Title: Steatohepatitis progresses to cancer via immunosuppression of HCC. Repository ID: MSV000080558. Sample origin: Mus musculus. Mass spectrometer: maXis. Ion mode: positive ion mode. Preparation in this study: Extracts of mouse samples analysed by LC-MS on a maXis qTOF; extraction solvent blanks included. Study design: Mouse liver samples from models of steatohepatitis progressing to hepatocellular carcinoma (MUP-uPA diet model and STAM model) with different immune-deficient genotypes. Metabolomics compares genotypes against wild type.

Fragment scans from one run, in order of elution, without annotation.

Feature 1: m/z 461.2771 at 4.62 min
mass/charge rel. int.
-----------------------
121.1033    0.436
126.0230    0.932
127.1131    0.402
133.1000    0.701
160.0446    0.556
161.1323    0.453
163.1120    0.479
171.1160    0.829
175.1479    0.470
185.1327    0.496
203.1177    0.385
203.1428    0.632
208.0636    0.530
211.1499    0.556
227.1803    0.393
233.1272    1.000
297.1486    0.453
303.2371    0.513
314.1827    0.385
321.2641    0.419
389.2513    0.470
461.2721    0.974

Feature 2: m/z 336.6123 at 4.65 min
mass/charge rel. int.
-----------------------
105.0333    0.312
106.0668    0.192
114.0371    0.236
116.0733    0.064
130.0508    0.115
146.0632    0.076
147.0894    0.064
160.0435    1.000
163.0919    0.081
174.0626    0.416
175.0894    0.115
191.0839    0.142
206.0255    0.174
271.2097    0.081
294.1205    0.066
307.1153    0.093
317.2120    0.115
321.0919    0.124
324.1380    0.663
325.1344    0.148
327.1309    0.073
335.0870    0.101

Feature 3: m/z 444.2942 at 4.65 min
mass/charge rel. int.
-----------------------
97.1007     0.093
139.1158    0.097
151.0773    0.130
163.1069    0.121
193.1252    0.186
197.1408    0.104
223.1721    0.148
255.1038    0.141
287.2076    0.111
328.0804    0.095
330.1878    0.095
333.0912    0.107
349.2131    0.227
353.1716    0.137
401.1272    0.188
427.2290    0.102
427.2868    0.225
442.1881    0.225
442.2212    0.109
442.2712    0.102
442.3035    0.095
444.2975    1.000

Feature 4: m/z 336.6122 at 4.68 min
mass/charge rel. int.
-----------------------
105.0336    0.163
106.0640    0.162
111.0817    0.061
114.0366    0.178
128.0523    0.103
160.0434    1.000
161.0460    0.100
162.0372    0.067
174.0586    0.148
175.0843    0.065
191.0885    0.071
271.2057    0.046
281.2337    0.067
289.2093    0.045
299.2366    0.266
300.2420    0.106
307.1178    0.079
317.2471    0.131
318.2531    0.052
324.1383    0.242
325.1385    0.067
326.1349    0.051

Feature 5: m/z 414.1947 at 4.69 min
mass/charge rel. int.
-----------------------
95.0874     0.060
121.0999    0.048
126.0195    0.057
133.1023    0.065
138.0244    0.085
160.0419    0.066
162.0234    0.196
167.1131    0.087
177.0910    0.614
178.0967    0.107
180.0311    0.320
191.0698    0.060
195.1007    1.000
196.0995    0.067
219.1442    0.051
237.1854    0.060
277.2154    0.051
377.2283    0.049
397.3218    0.060
412.2401    0.048
412.2815    0.074
414.1930    0.057

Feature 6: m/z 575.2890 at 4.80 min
mass/charge rel. int.
-----------------------
86.0959     0.041
120.0815    0.230
122.0273    0.055
126.0217    0.070
135.0802    0.042
148.0026    0.056
149.0965    0.049
173.1004    0.046
173.1342    0.050
213.1243    1.000
214.1285    0.096
216.1066    0.079
217.1593    0.056
235.1201    0.045
274.1133    0.042
291.1163    0.041
360.1942    0.285
361.1937    0.070
390.1796    0.120
502.2938    0.043
572.3475    0.081
573.2662    0.228

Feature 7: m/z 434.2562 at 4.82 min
mass/charge rel. int.
-----------------------
126.0219    0.267
131.0908    0.174
146.0267    0.320
149.0935    0.170
173.1173    0.241
177.1243    0.199
249.2253    0.161
277.2208    0.499
279.2343    0.166
293.2130    0.397
294.2249    0.163
295.2256    1.000
368.1194    0.210
381.3185    0.247
398.2374    0.205
399.3199    0.166
416.2429    0.547
417.3343    0.320
424.1985    0.247
432.2432    0.576
432.3308    0.243
434.2571    0.929

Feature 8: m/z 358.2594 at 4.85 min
mass/charge rel. int.
-----------------------
85.0315     0.087
85.0638     0.075
123.0438    0.056
128.0522    0.053
137.1306    0.135
144.1011    0.079
145.0506    0.088
155.1453    0.228
160.0477    0.173
174.0633    0.111
187.0840    0.096
228.1086    0.059
230.1174    0.151
265.2563    0.170
269.0946    0.063
278.2244    0.058
305.2237    0.056
341.2872    0.071
342.2981    0.059
356.2714    0.074
356.3505    1.000
358.2559    0.613

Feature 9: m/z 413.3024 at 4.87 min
mass/charge rel. int.
-----------------------
81.0697     0.342
131.0826    0.441
133.1013    0.322
147.1165    0.421
149.0984    0.415
159.1164    0.572
160.0423    0.691
161.1322    0.467
162.0357    0.441
195.1036    0.335
209.1456    0.329
213.1618    0.408
217.1600    0.322
275.1975    0.362
359.2372    0.460
381.3210    0.605
395.2978    0.355
397.2311    0.382
397.3101    0.467
399.3221    0.493
411.2353    0.296
413.3009    1.000

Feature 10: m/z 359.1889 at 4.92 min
mass/charge rel. int.
-----------------------
79.0508     0.372
81.0694     0.310
93.0709     0.386
95.0842     0.462
107.0830    0.303
109.1024    0.572
135.1170    0.579
136.1228    0.379
137.1321    0.448
149.1319    0.634
160.0407    0.407
161.1304    0.476
163.1495    0.296
164.0363    0.331
177.1279    0.365
195.1384    0.345
230.1169    0.710
275.1653    0.283
277.2173    0.634
279.2289    0.455
357.2747    0.421
359.1844    1.000

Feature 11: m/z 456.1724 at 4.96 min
mass/charge rel. int.
-----------------------
130.0506    0.154
214.1265    0.161
231.1774    0.150
283.1030    0.131
287.1162    0.325
333.1673    0.273
335.1833    0.159
341.1919    0.173
351.1823    1.000
367.0740    0.140
369.1967    0.406
391.2429    0.145
392.1640    0.161
433.1541    0.846
433.6740    0.157
434.1547    0.240
447.1447    0.131
451.1601    0.563
453.2319    0.173
453.3546    0.157
454.2278    0.492
454.3098    0.138

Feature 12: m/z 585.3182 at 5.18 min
mass/charge rel. int.
-----------------------
144.1028    0.058
148.0028    0.137
161.0848    0.027
163.0979    0.030
197.1110    0.030
203.1008    0.034
213.1243    0.037
249.1776    0.031
263.2165    0.034
316.2254    0.110
317.1744    0.039
321.1402    0.034
357.2542    0.029
401.2264    0.042
487.2750    0.055
526.2476    0.111
527.2316    0.030
565.2980    0.034
569.3472    0.038
582.2589    0.031
583.3530    0.029
585.3181    1.000

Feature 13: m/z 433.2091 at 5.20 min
mass/charge rel. int.
-----------------------
79.0522     0.278
121.1036    0.311
126.0230    0.718
160.0430    0.517
164.0377    0.268
174.0575    0.297
185.0725    0.316
319.2473    0.521
324.1352    1.000
325.1401    0.292
333.0880    0.397
337.2509    0.809
368.1278    0.483
395.2932    0.359
413.3019    0.493
415.1964    0.938
415.6939    0.431
416.1986    0.521
424.2048    0.464
431.2133    0.263
431.2751    0.335
431.3152    0.990

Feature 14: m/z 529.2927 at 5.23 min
mass/charge rel. int.
-----------------------
85.0296     0.048
122.0275    0.032
130.0518    0.038
137.1344    0.036
139.0411    0.032
157.0480    0.043
160.0414    0.028
161.1309    0.046
197.1323    0.032
215.1446    0.029
307.1913    0.107
411.2905    0.034
491.3017    0.042
508.3206    0.031
509.3117    0.030
512.2596    0.033
513.2851    0.028
526.2537    0.045
526.2875    0.043
527.3156    0.037
527.3459    0.052
529.2921    1.000

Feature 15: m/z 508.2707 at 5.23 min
mass/charge rel. int.
-----------------------
126.0213    0.100
131.0842    0.100
152.0350    0.140
184.1238    0.096
194.1300    0.088
238.1688    0.092
279.2321    0.100
285.1089    0.098
313.1892    0.096
348.2549    0.100
361.1932    0.090
379.2236    0.473
411.2836    0.188
412.2831    0.096
443.2733    0.113
457.3388    0.096
475.2794    0.100
493.2549    0.121
505.2935    0.161
506.2119    0.186
506.3281    0.180
508.2747    1.000

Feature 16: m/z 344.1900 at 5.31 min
mass/charge rel. int.
-----------------------
83.0482     0.527
85.0256     0.805
88.0373     0.403
121.1023    0.444
123.1131    0.583
124.0770    0.486
125.1032    0.458
132.0571    0.541
135.0553    0.541
146.9440    0.430
161.1072    0.444
223.1691    1.000
229.1233    0.472
237.1623    0.417
240.1962    0.527
261.1159    0.486
281.1546    0.805
324.7063    0.458
327.1640    0.791
327.9759    0.541
337.2582    0.417
342.2525    0.444

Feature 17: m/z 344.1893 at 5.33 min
mass/charge rel. int.
-----------------------
121.1016    0.217
125.0513    0.165
131.0838    0.191
149.1357    0.126
157.0313    0.135
163.1497    0.161
171.1326    0.130
177.1296    0.126
181.1531    0.126
182.1639    0.130
187.1492    0.122
189.1262    0.156
220.1790    0.152
222.7671    0.170
240.1986    0.170
246.9787    0.126
255.1387    0.126
281.1779    0.183
283.0833    0.122
301.3301    0.183
327.0865    0.161
344.1858    1.000

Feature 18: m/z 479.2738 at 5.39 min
mass/charge rel. int.
-----------------------
123.0567    0.379
126.0275    0.349
135.1157    0.211
155.1107    0.259
187.1133    0.241
215.1419    0.259
259.2069    0.276
286.2192    0.250
335.2330    0.216
353.2424    0.259
418.2574    0.457
460.2606    0.319
462.2390    0.328
462.2673    0.280
462.2971    0.254
464.2834    0.564
476.2589    0.246
476.2878    0.237
477.1797    0.216
477.2428    0.267
477.2703    0.241
479.2761    1.000

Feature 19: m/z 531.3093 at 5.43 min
mass/charge rel. int.
-----------------------
81.0703     0.029
85.0273     0.046
95.0855     0.049
122.0208    0.030
130.0429    0.027
135.1184    0.029
144.0988    0.044
160.0434    0.056
164.0388    0.061
239.1179    0.030
256.1550    0.031
286.1783    0.067
309.2111    0.047
356.1248    0.027
411.2825    0.028
412.2867    0.033
430.2990    0.054
472.3217    0.032
511.2249    0.035
526.6102    0.033
529.2891    0.049
531.3081    1.000

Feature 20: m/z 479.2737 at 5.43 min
mass/charge rel. int.
-----------------------
86.0959     0.727
121.1032    0.446
123.0569    0.746
126.0219    0.873
137.0987    0.473
149.0949    0.455
185.1295    0.491
187.1017    0.464
248.0985    0.509
301.2245    0.864
330.2089    0.627
335.2291    0.455
347.2316    0.600
363.1857    0.427
461.3396    0.446
462.2643    0.464
463.2601    0.673
464.2832    0.972
476.3177    0.600
477.2428    1.000
477.2722    0.655
479.2709    0.918

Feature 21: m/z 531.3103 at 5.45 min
mass/charge rel. int.
-----------------------
115.0575    0.064
123.1200    0.068
130.0486    0.168
145.1028    0.092
149.1310    0.067
160.0442    0.141
164.0349    0.062
182.1196    0.053
207.1728    0.063
276.1270    0.049
287.0732    0.050
309.2240    0.051
310.2101    0.049
328.1990    0.053
376.2714    0.063
393.2824    0.069
412.2959    0.101
500.2807    0.061
528.3351    0.076
529.2990    0.184
529.3378    0.125
531.3101    1.000

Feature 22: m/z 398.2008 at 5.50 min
mass/charge rel. int.
-----------------------
99.0811     0.028
108.0906    0.026
121.1031    0.023
133.1018    0.046
136.8699    0.021
158.1100    0.021
163.1082    0.022
173.1208    0.020
179.1049    0.044
190.9854    0.021
201.1328    0.022
202.0446    0.021
209.1016    0.021
217.1604    0.653
218.1614    0.108
235.1695    1.000
236.1695    0.095
293.2032    0.030
303.2355    0.033
331.9642    0.023
365.1987    0.022
381.3166    0.040

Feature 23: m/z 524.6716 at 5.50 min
mass/charge rel. int.
-----------------------
106.0664    0.125
114.0369    0.090
119.0864    0.105
122.0267    0.118
139.0796    0.053
146.0584    0.071
159.1149    0.064
160.0426    1.000
161.0434    0.063
173.0662    0.116
201.0659    0.072
213.0637    0.073
217.0647    0.081
255.2137    0.059
259.0714    0.118
333.0890    0.290
349.2870    0.052
367.3022    0.075
504.3018    0.057
506.3274    0.172
522.2243    0.054
524.6764    0.238

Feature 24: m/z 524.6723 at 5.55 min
mass/charge rel. int.
-----------------------
106.0646    0.128
114.0376    0.103
146.0587    0.030
160.0428    1.000
161.0467    0.080
162.0406    0.027
163.0858    0.034
173.0717    0.063
191.0825    0.036
201.0668    0.080
208.1095    0.041
213.0641    0.025
217.0647    0.052
218.0282    0.029
241.0603    0.022
259.0695    0.060
287.0873    0.026
333.0905    0.306
334.0937    0.050
413.3061    0.054
506.3258    0.028
524.6719    0.362

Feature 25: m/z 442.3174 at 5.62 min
mass/charge rel. int.
-----------------------
85.0295     0.096
86.0987     0.062
126.0187    0.100
141.0912    0.098
142.9366    0.095
148.0591    0.081
169.1268    0.062
177.1295    0.072
185.0979    0.062
263.1983    0.139
264.2014    0.077
274.1181    0.062
277.2003    0.072
279.2288    0.071
297.0438    0.062
315.2041    0.112
347.2680    0.079
351.2848    0.069
363.2493    0.076
365.2394    0.060
424.2206    0.105
442.3148    1.000

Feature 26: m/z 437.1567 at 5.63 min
mass/charge rel. int.
-----------------------
106.0640    0.128
114.0387    0.257
118.0639    0.059
126.0218    0.069
147.0910    0.043
160.0428    1.000
163.0867    0.050
173.0693    0.052
175.0850    0.120
187.0877    0.059
201.0665    0.079
213.0660    0.079
259.0727    0.105
263.1187    0.096
265.2182    0.062
333.0963    0.208
364.1757    0.054
382.1875    0.095
405.1585    0.062
417.2563    0.047
435.2388    0.098
437.1586    0.247

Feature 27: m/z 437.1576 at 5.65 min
mass/charge rel. int.
-----------------------
106.0652    0.231
114.0382    0.246
126.0225    0.077
147.0904    0.091
157.0764    0.118
159.0870    0.055
160.0428    1.000
161.0442    0.102
173.0697    0.076
187.0911    0.134
191.0839    0.083
201.0657    0.136
213.0685    0.095
215.0797    0.066
259.0707    0.059
263.1179    0.058
264.1183    0.054
333.0854    0.188
364.1771    0.062
367.1487    0.070
419.2783    0.058
437.1561    0.232

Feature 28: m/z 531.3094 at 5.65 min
mass/charge rel. int.
-----------------------
85.0287     0.150
130.0539    0.036
131.0869    0.030
157.1026    0.032
197.0807    0.234
197.1383    0.036
198.0862    0.053
267.1736    0.030
271.1843    0.030
279.2342    0.034
309.2087    0.142
311.2127    0.050
395.2946    0.198
396.2967    0.056
413.3069    0.592
414.3085    0.150
415.3086    0.049
431.3307    0.039
528.2791    0.034
528.3668    0.039
529.2400    0.038
531.3104    1.000

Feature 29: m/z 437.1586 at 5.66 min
mass/charge rel. int.
-----------------------
81.0716     0.068
106.0689    0.071
114.0369    0.095
133.0310    0.117
147.0860    0.165
159.0927    0.119
160.0435    1.000
161.0462    0.110
162.0398    0.064
175.0900    0.184
185.0705    0.061
187.0866    0.113
213.0696    0.085
215.0804    0.089
333.0876    0.330
339.2522    0.082
382.1870    0.095
405.1589    0.071
408.1695    0.068
416.3252    0.123
435.2337    0.135
437.1603    0.312

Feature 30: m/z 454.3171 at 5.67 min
mass/charge rel. int.
-----------------------
85.0279     0.056
120.0858    0.037
131.0876    0.034
133.1003    0.043
151.1116    0.044
164.0536    0.037
173.1316    0.056
177.1263    0.041
239.1785    0.039
275.2051    0.096
291.1945    0.039
298.1808    0.039
312.2915    0.056
313.2914    0.053
321.2802    0.038
353.1974    0.043
394.2580    0.040
435.2780    0.034
437.2864    0.041
452.2068    0.045
452.2790    0.057
454.3182    1.000

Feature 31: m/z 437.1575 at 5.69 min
mass/charge rel. int.
-----------------------
106.0652    0.189
114.0375    0.217
121.1043    0.072
130.0606    0.062
145.0713    0.085
154.0177    0.070
160.0420    1.000
161.0429    0.221
163.0866    0.061
174.0528    0.115
187.0860    0.204
192.1125    0.058
200.0428    0.081
213.0659    0.118
265.2214    0.065
292.1439    0.075
324.1341    0.092
333.0864    0.143
353.1971    0.065
417.3291    0.060
435.2058    0.098
437.1597    0.254

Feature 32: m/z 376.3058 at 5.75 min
mass/charge rel. int.
-----------------------
111.0305    0.057
111.1152    0.061
117.0495    0.057
121.1006    0.057
147.1160    0.057
165.0413    0.063
181.1236    0.057
189.1220    0.063
221.0982    0.116
233.1537    0.073
236.2020    0.057
239.1846    0.065
249.0900    0.057
258.2159    0.071
276.2283    0.059
281.1096    0.102
294.2428    0.096
295.2038    0.110
354.0640    0.065
357.2455    0.067
374.2862    0.055
376.3044    1.000

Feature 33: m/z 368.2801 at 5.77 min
mass/charge rel. int.
-----------------------
84.0471     0.102
85.0264     0.267
133.1004    0.185
137.0449    0.106
163.1130    0.106
203.1765    0.116
216.1190    0.109
241.1193    0.129
253.2081    0.112
258.1588    0.102
264.0977    0.158
287.1984    0.211
291.1528    0.116
301.1662    0.102
324.1352    0.106
331.1071    0.139
332.2084    0.112
339.2216    0.149
348.1487    0.109
349.2333    0.116
366.2683    0.442
368.2823    1.000

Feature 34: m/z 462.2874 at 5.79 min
mass/charge rel. int.
-----------------------
81.0678     0.170
122.0284    0.180
160.0406    0.145
163.1433    0.156
195.2009    0.131
197.0934    0.148
230.2039    0.148
241.1789    0.392
262.1060    0.237
277.2162    0.254
321.2448    0.131
324.2614    0.233
363.2515    0.152
426.2642    0.219
442.2633    0.237
444.2802    0.159
459.2924    0.208
459.3546    0.152
460.1552    0.141
460.2865    0.212
460.3708    0.216
462.2899    1.000

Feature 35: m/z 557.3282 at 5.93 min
mass/charge rel. int.
-----------------------
85.0266     0.084
117.0684    0.079
126.0228    0.102
130.0499    0.063
145.1023    0.097
159.1173    0.061
187.1519    0.110
243.1494    0.087
255.2114    0.064
281.2214    0.069
335.2205    0.122
336.2067    0.061
365.3294    0.107
366.1169    0.066
383.3291    0.112
384.3288    0.063
449.2558    0.060
524.2620    0.064
542.3203    0.079
554.2446    0.118
555.3100    0.170
557.3256    1.000

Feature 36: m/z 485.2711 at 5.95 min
mass/charge rel. int.
-----------------------
81.0738     0.106
120.0931    0.049
130.0535    0.054
147.1153    0.061
160.0530    0.050
161.1364    0.053
162.1116    1.000
205.1569    0.073
216.1819    0.076
324.1642    0.054
340.1139    0.050
409.1271    0.057
426.1949    0.114
427.1982    0.066
449.3065    0.060
459.1709    0.071
463.2043    0.058
464.2751    0.119
482.3574    0.050
483.2539    0.187
483.3040    0.094
485.2651    0.423

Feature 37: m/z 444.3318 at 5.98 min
mass/charge rel. int.
-----------------------
107.0868    0.070
111.0781    0.053
117.0694    0.060
119.0882    0.108
122.0280    0.092
144.0992    0.077
145.1015    0.054
147.1200    0.072
165.0952    0.058
185.0956    0.058
187.1095    0.062
205.1578    0.054
219.1416    0.080
227.1777    0.068
301.2351    0.165
321.2441    0.073
363.2510    0.115
426.2752    0.058
428.2615    0.085
442.1901    0.084
442.3516    0.068
444.3328    1.000

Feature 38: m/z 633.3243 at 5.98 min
mass/charge rel. int.
-----------------------
126.0227    0.545
145.1007    0.161
177.1676    0.261
201.1719    0.165
205.1211    0.174
205.1581    0.461
328.1552    0.165
330.1724    1.000
331.0097    0.158
331.1769    0.303
347.2428    0.168
444.3076    0.271
457.3288    0.284
462.3228    0.461
489.2666    0.158
536.2385    0.319
537.2524    0.158
612.3589    0.264
630.3210    0.216
630.3726    0.203
631.3290    0.290
633.3275    0.348

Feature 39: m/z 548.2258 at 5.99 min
mass/charge rel. int.
-----------------------
130.0724    0.147
145.0489    0.101
148.0060    0.273
162.1115    0.172
163.1140    0.152
202.0581    0.224
278.2000    0.129
281.1856    0.126
305.2443    0.121
328.2269    0.106
361.1554    0.115
423.2106    0.388
424.2274    0.132
431.2803    0.106
486.2993    0.161
529.3002    0.178
545.2996    0.333
546.2189    0.181
546.2664    0.193
546.3109    0.216
546.3405    0.224
548.2253    1.000

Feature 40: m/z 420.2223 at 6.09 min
mass/charge rel. int.
-----------------------
107.0858    0.150
122.0243    0.150
126.0220    0.245
149.1363    0.146
151.0179    0.210
164.0390    0.258
166.0887    0.266
169.1069    0.155
185.1351    0.262
197.1362    0.339
275.2052    0.159
277.2021    0.150
338.2503    0.189
375.1832    0.369
384.2275    0.180
386.2513    0.215
394.2010    0.189
400.2472    0.206
402.2052    0.343
403.2026    0.150
404.2410    0.253
420.2249    1.000

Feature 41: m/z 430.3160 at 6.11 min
mass/charge rel. int.
-----------------------
85.0353     0.064
95.0837     0.099
106.8626    0.064
122.0284    0.090
126.0223    0.076
130.0446    0.073
133.0676    0.083
144.1031    0.141
159.1143    0.073
164.0452    0.089
174.1298    0.073
187.1495    0.078
195.1762    0.076
223.1996    0.147
224.2099    0.066
259.1962    0.240
293.1978    0.064
343.2081    0.072
411.2710    0.078
415.3134    0.073
428.2490    0.087
430.3201    1.000

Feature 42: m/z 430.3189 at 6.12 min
mass/charge rel. int.
-----------------------
85.0272     0.057
85.0658     0.056
95.0859     0.135
121.1026    0.105
123.1182    0.059
127.1130    0.083
157.0990    0.056
164.0407    0.067
195.1740    0.105
198.9991    0.069
259.1964    0.136
269.2126    0.064
279.2291    0.069
291.1125    0.070
297.2117    0.082
397.3206    0.066
411.2777    0.098
413.3073    0.108
416.2393    0.057
426.8940    0.064
428.3178    0.063
430.3154    1.000

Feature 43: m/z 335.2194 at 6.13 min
mass/charge rel. int.
-----------------------
97.1011     0.149
112.1194    0.130
121.0662    0.158
136.0487    0.158
153.1584    0.121
173.0570    0.149
187.1430    0.130
191.0698    0.130
201.0457    0.121
231.1410    0.181
239.1046    0.140
245.1912    0.181
262.0879    0.126
268.2675    0.158
301.2203    0.135
304.1237    0.130
306.1808    0.163
316.2265    0.130
332.1226    0.223
332.9112    0.167
333.1967    0.177
335.2178    1.000

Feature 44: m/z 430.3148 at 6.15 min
mass/charge rel. int.
-----------------------
85.0280     0.131
95.0860     0.143
130.0525    0.115
145.1021    0.100
159.0830    0.136
164.0346    0.110
177.1678    0.117
185.0581    0.119
187.1463    0.148
223.2052    0.124
249.1915    0.112
279.2304    0.291
287.2215    0.100
287.2396    0.105
297.2059    0.138
303.2295    0.181
393.2686    0.131
397.3079    0.110
412.2590    0.129
428.2197    0.129
428.2754    0.146
430.3177    1.000

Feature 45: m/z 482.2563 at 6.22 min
mass/charge rel. int.
-----------------------
81.0699     0.172
109.1038    0.104
138.0239    0.112
149.1301    0.207
162.0220    0.319
180.0310    0.321
195.1393    0.112
287.1195    0.122
335.1961    0.104
351.1825    0.252
379.1202    0.127
418.2638    0.171
461.1875    1.000
463.1877    0.115
464.2805    0.269
465.2906    0.114
466.2678    0.154
479.2006    0.191
479.2403    0.117
480.2395    0.417
480.3382    0.134
482.2585    0.371

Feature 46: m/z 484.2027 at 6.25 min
mass/charge rel. int.
-----------------------
93.0695     0.048
149.1307    0.054
162.0212    0.126
180.0323    0.105
257.1091    0.055
269.1091    0.053
279.0579    0.066
297.0616    0.049
333.1776    0.089
351.1842    0.104
369.1975    0.110
379.1121    0.142
379.2173    0.225
380.1065    0.052
397.2304    0.128
443.1772    0.097
444.1949    0.048
461.1880    1.000
462.1923    0.159
463.1955    0.100
464.2806    0.127
479.2018    0.161

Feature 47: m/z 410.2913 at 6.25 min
mass/charge rel. int.
-----------------------
85.0628     0.092
95.0844     0.123
109.1021    0.179
119.0817    0.120
121.1016    0.101
133.0365    0.101
133.1023    0.106
135.0816    0.080
144.0985    0.090
149.1324    0.113
162.0172    0.085
189.1694    0.116
211.0728    0.090
333.8391    0.090
339.2172    0.109
361.1700    0.125
362.1805    0.144
379.2588    0.127
407.7736    0.099
408.1836    0.111
408.2134    0.109
410.2868    1.000

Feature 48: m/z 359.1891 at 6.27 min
mass/charge rel. int.
-----------------------
83.0833     0.232
85.0277     0.188
86.0942     0.094
95.0867     0.100
123.0915    0.094
123.1172    0.126
135.1122    0.117
139.1120    0.100
195.1359    0.120
262.2208    0.111
277.2231    0.229
278.2203    0.238
293.1858    0.082
298.2026    0.167
306.2170    0.155
308.1045    0.082
312.1650    0.126
339.2217    0.144
339.2890    0.173
341.1808    0.106
357.2808    0.182
359.1861    1.000

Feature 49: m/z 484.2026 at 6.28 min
mass/charge rel. int.
-----------------------
162.0253    0.099
180.0294    0.082
229.0730    0.076
251.0993    0.079
283.1240    0.055
297.1393    0.072
313.1348    0.055
323.2615    0.053
351.1801    0.070
353.2023    0.053
379.1084    0.170
379.2175    0.212
397.2251    0.201
443.1759    0.182
461.1875    1.000
462.1905    0.084
463.1880    0.093
464.2788    0.080
479.1984    0.106
481.3367    0.054
482.2603    0.066
482.3471    0.094

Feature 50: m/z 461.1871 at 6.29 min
mass/charge rel. int.
-----------------------
85.0273     0.254
99.0836     0.142
130.0507    0.132
161.1341    0.139
164.0401    0.183
269.1058    0.200
275.0941    0.156
351.1864    0.149
365.2758    0.139
381.2650    0.136
412.2437    0.139
441.2600    0.136
442.3437    0.254
443.2912    0.139
445.3121    0.136
458.2737    0.149
458.3473    1.000
459.1442    0.153
459.1885    0.186
459.2699    0.139
459.3533    0.834
461.1898    0.515

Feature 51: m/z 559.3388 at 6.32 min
mass/charge rel. int.
-----------------------
76.8867     0.083
109.1095    0.101
130.0482    0.075
147.1159    0.083
151.1420    0.081
165.0222    0.081
187.1460    0.099
204.0794    0.087
224.0599    0.117
285.0792    0.115
326.1317    0.081
337.2336    0.081
396.2483    0.089
398.1930    0.085
443.3561    0.081
459.3306    0.089
498.2658    0.083
540.3345    0.077
556.2875    0.111
556.3977    0.095
557.2971    0.089
559.3375    1.000

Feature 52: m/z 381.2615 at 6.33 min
mass/charge rel. int.
-----------------------
98.0700     0.128
118.0633    0.112
120.0112    0.116
123.1154    0.148
138.1402    0.128
159.1190    0.116
161.1337    0.120
163.0737    0.140
178.0829    0.108
182.0820    0.132
230.1642    0.140
253.0748    0.112
253.1137    0.120
286.1863    0.120
287.0765    0.104
290.2482    0.108
293.0171    0.108
338.1942    0.112
365.2430    0.196
379.2390    0.120
379.2955    0.148
381.2578    1.000

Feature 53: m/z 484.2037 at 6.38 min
mass/charge rel. int.
-----------------------
119.0855    0.107
221.1529    0.068
222.1451    0.063
251.0935    0.104
257.1076    0.066
279.2320    0.209
333.1788    0.101
351.1755    0.078
353.1989    0.090
361.2033    0.141
369.1927    0.160
379.1147    0.085
379.2150    0.106
397.2240    0.146
398.2346    0.074
461.1898    1.000
462.1894    0.148
465.2973    0.070
479.1987    0.315
482.1878    0.066
482.2286    0.103
482.3440    0.125

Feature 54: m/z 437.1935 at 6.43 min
mass/charge rel. int.
-----------------------
81.0673     0.018
85.0283     0.054
85.0602     0.018
132.0480    0.024
147.1201    0.023
155.1167    0.028
159.0883    0.022
161.1023    0.024
181.0843    0.020
209.1597    0.038
237.1517    0.019
244.1019    0.024
277.2162    0.028
283.2043    0.018
301.1736    0.020
304.0193    0.020
348.1774    0.024
416.1725    0.030
417.2723    0.020
434.7981    0.025
435.2507    0.021
437.1900    1.000

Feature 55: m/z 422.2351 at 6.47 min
mass/charge rel. int.
-----------------------
95.0121     0.126
117.0643    0.092
119.0871    0.094
122.0295    0.089
131.0874    0.111
134.0641    0.087
137.0452    0.128
137.1343    0.106
148.0770    0.130
151.0217    0.106
157.1025    0.087
169.0311    0.106
176.1114    0.101
285.2392    0.104
295.0989    0.114
300.2307    0.142
301.2090    0.138
313.2094    0.111
317.1895    0.089
319.2013    0.097
404.2281    0.097
422.2330    1.000

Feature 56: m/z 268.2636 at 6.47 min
mass/charge rel. int.
-----------------------
85.0238     0.098
95.0834     0.141
107.0812    0.180
109.0995    0.164
124.1186    0.131
137.0738    0.089
140.9906    0.066
143.0209    0.066
154.0812    0.085
169.0497    0.085
178.0630    0.161
183.1113    0.079
191.0284    0.066
233.1442    0.115
234.0735    0.089
236.1288    0.131
238.2571    0.272
245.0948    0.115
250.2324    0.111
254.0990    0.069
261.1374    0.066
268.2658    1.000

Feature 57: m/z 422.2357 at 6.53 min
mass/charge rel. int.
-----------------------
82.0736     0.156
93.0727     0.251
107.0852    0.186
121.1028    0.221
123.0282    0.125
123.1132    0.190
137.1337    0.125
149.1317    0.277
151.0179    0.203
229.1588    0.316
239.1641    0.160
285.2057    0.134
285.2495    0.169
293.2157    0.165
363.2007    0.151
387.2892    0.173
404.2217    0.125
405.2305    0.151
407.2554    0.139
420.1859    0.212
420.2947    0.134
422.2350    1.000

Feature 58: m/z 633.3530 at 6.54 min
mass/charge rel. int.
-----------------------
85.0284     0.067
129.1029    0.086
131.0847    0.098
143.0851    0.075
157.1011    0.070
165.0933    0.103
173.0937    0.087
205.1588    0.187
207.1747    0.102
213.1295    0.073
263.9979    0.076
279.2302    0.090
295.2230    0.068
330.1729    0.203
462.3533    0.078
536.2338    0.138
538.2252    0.081
616.3101    0.070
631.2626    0.129
631.3439    0.078
631.3760    0.087
633.3572    1.000

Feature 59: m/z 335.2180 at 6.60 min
mass/charge rel. int.
-----------------------
95.0843     0.805
105.0036    0.667
128.0591    0.917
154.0941    0.555
166.0993    0.611
185.0726    1.000
199.0887    0.861
201.1294    0.889
227.0620    0.750
252.1811    0.555
269.1880    0.583
270.1184    0.555
273.1761    0.777
276.1945    0.750
298.1941    0.528
299.2286    0.750
317.1932    0.667
318.1556    0.528
319.1997    0.611
323.1177    0.694
333.0829    0.750
333.2560    0.555

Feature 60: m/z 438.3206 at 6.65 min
mass/charge rel. int.
-----------------------
99.0825     0.085
104.1063    0.085
105.0715    0.054
130.0833    0.058
133.1044    0.075
135.1156    0.077
144.0980    0.064
148.1246    0.062
153.1372    0.056
161.1417    0.073
185.1315    0.064
217.1965    0.070
218.1251    0.056
231.1323    0.056
263.2451    0.066
273.2577    0.052
355.2811    0.058
419.2560    0.058
421.2437    0.120
436.2547    0.060
436.3084    0.075
438.3175    1.000

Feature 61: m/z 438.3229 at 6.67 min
mass/charge rel. int.
-----------------------
85.0295     0.174
128.0602    0.124
130.1116    0.108
135.1175    0.239
140.0677    0.104
146.0149    0.116
155.1085    0.158
169.0749    0.135
192.1857    0.116
211.1445    0.104
249.1811    0.124
259.2057    0.143
269.7588    0.151
273.1926    0.108
292.1338    0.112
322.7025    0.108
351.2012    0.116
381.2600    0.108
412.2001    0.158
417.0251    0.120
428.6664    0.127
438.3180    1.000

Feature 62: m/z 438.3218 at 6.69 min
mass/charge rel. int.
-----------------------
81.0700     0.122
95.0843     0.064
149.1318    0.075
153.1227    0.094
173.0976    0.071
217.1973    0.153
223.1805    0.073
245.1849    0.075
253.1642    0.068
258.1643    0.096
262.1986    0.068
268.2628    0.064
286.2031    0.073
320.1942    0.071
342.2433    0.064
343.2458    0.071
380.2319    0.080
381.3600    0.066
386.1544    0.113
416.2201    0.106
436.3049    0.094
438.3278    1.000

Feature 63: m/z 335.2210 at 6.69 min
mass/charge rel. int.
-----------------------
93.0652     0.071
106.0649    0.063
133.0556    0.088
163.1189    0.058
165.9834    0.060
167.1323    0.063
191.0880    0.071
192.0457    0.091
197.1318    0.073
203.1096    0.113
245.1035    0.058
271.1464    0.088
271.1925    0.076
283.1612    0.081
286.1302    0.071
289.2097    0.093
311.0835    0.071
313.1515    0.073
316.6581    0.111
317.8570    0.063
333.2011    0.091
335.2188    1.000
